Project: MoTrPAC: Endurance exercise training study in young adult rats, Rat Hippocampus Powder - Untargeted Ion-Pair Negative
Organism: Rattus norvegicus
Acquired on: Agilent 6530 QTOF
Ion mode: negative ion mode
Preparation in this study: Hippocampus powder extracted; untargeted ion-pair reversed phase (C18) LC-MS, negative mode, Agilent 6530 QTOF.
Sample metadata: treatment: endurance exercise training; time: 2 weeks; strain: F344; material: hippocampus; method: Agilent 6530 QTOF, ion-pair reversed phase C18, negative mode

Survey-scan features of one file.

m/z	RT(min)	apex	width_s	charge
1052.944	7.71	1.2e3	24	-
584.999	7.71	1.1e3	11	-
498.058	7.71	1.1e3	8	-
607.022	7.73	3.8e3	7	-
585.043	7.73	3.3e3	9	1
400.079	7.73	3.0e3	7	-
520.993	7.73	2.9e3	9	-
481.060	7.73	2.4e3	11	-
214.181	7.73	1.9e3	13	-
476.067	7.73	1.3e3	10	-
920.131	7.73	1.2e3	7	-
682.090	7.73	1.2e3	6	-
398.979	7.73	1.0e3	12	-
417.013	7.73	1.0e3	8	-
638.127	7.74	5.3e3	8	1
438.994	7.74	3.6e3	8	-
541.034	7.74	3.5e3	7	1
363.007	7.74	3.4e3	8	-
445.010	7.74	3.1e3	11	-
527.012	7.74	2.2e3	12	-
489.037	7.74	2.2e3	10	-
303.033	7.74	2.1e3	6	-
660.109	7.74	2.1e3	9	-
563.057	7.74	2.0e3	7	-
603.000	7.74	1.9e3	11	-
423.025	7.74	1.9e3	9	-
601.003	7.74	1.5e3	9	-
609.012	7.74	1.5e3	8	-
867.055	7.74	1.4e3	9	-
889.039	7.74	1.3e3	4	-
346.296	7.74	1.2e3	41	-
516.989	7.74	1.1e3	5	-
496.194	7.74	1.1e3	6	-
378.983	7.74	1.1e3	11	-
451.000	7.76	2.3e3	8	-
563.012	7.76	2.1e3	4	-
341.025	7.76	1.3e3	8	-
548.976	7.76	1.2e3	6	-
356.991	7.76	1.1e3	8	-
429.021	7.78	2.9e3	7	-
823.045	7.78	1.9e3	9	-
548.097	7.78	1.8e3	7	-
801.064	7.78	1.2e3	9	-
639.004	7.78	1.1e3	5	-
358.947	7.79	1.4e3	11	-
96.970	7.79	1.2e3	7	-
727.083	7.79	1.1e3	5	-
733.015	7.79	1.1e3	6	-
512.970	7.79	1.1e3	10	-
61.989	7.81	3.3e3	23	-
168.991	7.81	1.6e3	7	-
549.251	7.81	1.5e3	3	-
620.997	7.81	1.1e3	12	-
268.916	7.84	2.6e3	13	-
702.132	7.84	2.2e3	5	-
887.053	7.84	1.7e3	5	-
797.018	7.84	1.5e3	8	-
605.040	7.86	5.0e3	9	1
627.066	7.86	1.9e3	6	-
775.037	7.86	1.8e3	7	-
409.010	7.86	1.8e3	8	-
967.022	7.86	1.7e3	6	-
599.985	7.86	1.6e3	8	-
865.070	7.86	1.5e3	6	-
627.012	7.86	1.4e3	9	-
876.987	7.86	1.4e3	8	-
1099.070	7.86	1.4e3	5	-
200.991	7.86	1.3e3	7	-
536.986	7.86	1.2e3	6	-
929.075	7.88	5.5e3	7	1
951.058	7.88	4.9e3	8	1
1121.052	7.88	1.7e3	9	-
1053.007	7.88	1.4e3	7	-
1143.035	7.88	1.4e3	6	-
560.198	7.88	1.1e3	7	-
471.038	7.88	1.0e3	6	-
420.999	7.89	5.2e3	9	1
422.954	7.89	5.2e3	7	-
691.028	7.89	4.6e3	8	1
861.025	7.89	3.9e3	8	1
449.058	7.89	3.3e3	7	-
427.014	7.89	3.0e3	8	-
767.022	7.89	2.5e3	6	-
423.971	7.89	2.5e3	7	-
1185.059	7.89	2.4e3	7	1
469.229	7.89	2.4e3	7	-
524.984	7.89	2.3e3	8	-
1163.078	7.89	2.0e3	7	-
706.994	7.89	1.9e3	8	-
1116.005	7.89	1.5e3	8	-
438.974	7.89	1.4e3	6	-
745.032	7.89	1.3e3	4	-
1049.021	7.89	1.3e3	4	-
545.065	7.89	1.2e3	8	-
945.042	7.89	1.1e3	6	-
958.993	7.89	1.0e3	5	-
505.971	7.89	1.0e3	8	-
405.032	7.91	3.3e3	6	-
1009.050	7.91	2.6e3	7	1
509.017	7.91	2.2e3	8	-
492.983	7.91	2.2e3	8	1
503.001	7.91	2.2e3	8	-
1100.045	7.91	2.0e3	7	1
511.036	7.91	1.9e3	7	-
789.005	7.91	1.9e3	7	-
486.966	7.91	1.7e3	6	-
553.045	7.91	1.7e3	8	-
713.010	7.91	1.4e3	6	-
1036.037	7.91	1.2e3	7	1
690.017	7.91	1.2e3	7	-
768.972	7.91	1.1e3	7	-
1031.032	7.93	2.4e3	7	-
429.988	7.93	2.2e3	9	-
1113.040	7.93	1.9e3	7	-
769.995	7.93	1.6e3	12	1
495.036	7.93	1.3e3	7	-
530.998	7.93	1.1e3	5	-
606.981	7.93	1.1e3	7	-
1094.028	7.94	1.4e3	5	-
1019.074	7.98	3.0e3	5	-
1041.046	7.98	2.4e3	11	-
1056.066	7.99	5.2e3	6	-
1049.096	7.99	4.1e3	4	1
422.936	7.99	2.5e3	4	-
420.982	7.99	2.1e3	3	-
802.008	7.99	2.1e3	5	-
1093.062	7.99	2.0e3	4	-
434.051	7.99	1.9e3	5	-
410.017	7.99	1.4e3	5	-
1094.052	7.99	1.3e3	6	-
1163.028	7.99	1.2e3	5	-
369.004	7.99	1.1e3	5	-
607.041	8.01	5.3e3	8	1
1043.083	8.01	3.8e3	5	-
1065.068	8.01	3.6e3	5	-
622.052	8.01	3.3e3	5	-
517.014	8.01	2.8e3	8	-
782.084	8.01	1.8e3	5	-
268.903	8.01	1.8e3	5	-
1033.941	8.01	1.6e3	5	-
847.996	8.01	1.4e3	5	-
1061.966	8.01	1.1e3	5	-
363.037	8.03	5.2e3	5	1
733.050	8.03	4.7e3	5	-
717.037	8.03	4.5e3	5	1
1084.095	8.03	3.8e3	4	1
384.015	8.03	3.6e3	5	-
1080.608	8.03	3.0e3	4	-
1092.101	8.03	2.8e3	4	-
348.069	8.03	2.8e3	5	-
1087.048	8.03	1.9e3	5	-
730.087	8.03	1.6e3	5	-
382.056	8.03	1.4e3	5	-
867.005	8.03	1.3e3	4	-
349.028	8.03	1.3e3	5	-
537.025	8.03	1.2e3	4	-
845.026	8.03	1.1e3	4	-
817.020	8.04	4.9e3	5	1
763.026	8.04	3.5e3	5	1
532.024	8.04	3.3e3	5	-
1112.094	8.04	3.3e3	5	-
910.078	8.04	3.3e3	4	2
1039.992	8.04	2.9e3	4	-
1139.049	8.04	2.9e3	6	-
460.001	8.04	2.6e3	5	-
899.090	8.04	2.4e3	3	-
1076.591	8.04	2.3e3	4	-
466.015	8.04	2.2e3	5	-
797.092	8.04	2.1e3	5	-
957.923	8.04	2.0e3	4	-
446.945	8.04	2.0e3	4	-
697.096	8.04	1.8e3	7	-
895.069	8.04	1.6e3	4	-
541.996	8.04	1.6e3	4	-
1114.070	8.04	1.5e3	8	-
1087.583	8.04	1.4e3	4	-
78.956	8.04	1.2e3	4	-
1129.030	8.04	1.1e3	4	-
1102.590	8.04	1.1e3	4	-
1135.071	8.06	1.0e3	9	-
1139.101	8.09	3.1e3	4	1
867.047	8.09	1.9e3	6	-
1148.099	8.09	1.8e3	4	-
1126.114	8.09	1.8e3	5	-
966.002	8.09	1.4e3	4	-
776.044	8.09	1.1e3	4	-
1196.077	8.09	1.1e3	5	-
911.028	8.09	1.1e3	8	-
770.065	8.09	1.0e3	5	-
1037.933	8.11	3.6e3	3	-
1062.018	8.11	3.5e3	4	-
805.987	8.11	2.1e3	7	-
848.039	8.11	1.6e3	7	-
996.006	8.11	1.3e3	6	-
854.047	8.11	1.2e3	6	-
1017.985	8.11	1.0e3	7	-
532.006	8.12	1.6e3	8	-
917.047	8.12	1.6e3	14	-
469.014	8.12	1.3e3	11	-
542.020	8.12	1.1e3	7	-
